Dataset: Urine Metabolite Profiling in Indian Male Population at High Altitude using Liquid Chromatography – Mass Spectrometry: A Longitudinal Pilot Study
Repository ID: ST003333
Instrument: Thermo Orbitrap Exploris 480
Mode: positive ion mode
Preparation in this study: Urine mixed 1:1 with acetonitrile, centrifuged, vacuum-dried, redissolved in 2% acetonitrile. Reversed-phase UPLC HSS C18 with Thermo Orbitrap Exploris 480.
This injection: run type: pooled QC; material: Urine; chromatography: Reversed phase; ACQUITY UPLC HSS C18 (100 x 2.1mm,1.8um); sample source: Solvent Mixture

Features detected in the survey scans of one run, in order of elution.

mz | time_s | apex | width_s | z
464.250 | 460 | 4.5e6 | 14 | 1
479.276 | 460 | 4.0e6 | 4 | -
414.301 | 460 | 3.4e6 | 4 | -
375.181 | 460 | 3.0e6 | 4 | -
161.096 | 460 | 2.9e6 | 5 | -
294.055 | 461 | 6.0e6 | 7 | -
528.281 | 461 | 3.0e6 | 5 | -
458.239 | 461 | 2.9e6 | 5 | -
551.319 | 462 | 5.1e6 | 8 | -
462.270 | 462 | 3.0e6 | 17 | -
488.286 | 462 | 2.3e6 | 10 | -
318.301 | 463 | 1.2e7 | 4 | -
230.248 | 463 | 9.8e6 | 4 | -
414.249 | 463 | 9.7e6 | 5 | 1
252.160 | 463 | 7.8e6 | 6 | 1
438.271 | 463 | 5.5e6 | 5 | -
437.215 | 463 | 5.4e6 | 4 | -
534.328 | 463 | 3.5e6 | 5 | -
378.228 | 463 | 3.3e6 | 4 | -
221.190 | 463 | 2.7e6 | 6 | -
374.254 | 463 | 2.4e6 | 4 | -
290.269 | 464 | 4.7e6 | 4 | -
629.365 | 464 | 4.0e6 | 5 | -
316.212 | 464 | 3.1e6 | 8 | -
373.259 | 464 | 2.4e6 | 7 | -
466.265 | 464 | 2.2e6 | 8 | -
586.359 | 465 | 1.1e7 | 5 | 1
354.264 | 465 | 3.7e6 | 9 | -
569.333 | 465 | 3.5e6 | 4 | -
357.279 | 465 | 3.3e6 | 5 | -
370.205 | 465 | 3.1e6 | 4 | -
334.169 | 465 | 2.8e6 | 5 | -
114.065 | 465 | 2.6e6 | 4 | -
516.281 | 465 | 2.4e6 | 5 | -
380.190 | 466 | 6.6e6 | 5 | -
386.291 | 466 | 6.6e6 | 4 | -
272.259 | 466 | 4.9e6 | 4 | -
380.117 | 466 | 4.0e6 | 9 | 1
398.200 | 466 | 3.5e6 | 6 | -
420.182 | 466 | 2.9e6 | 6 | -
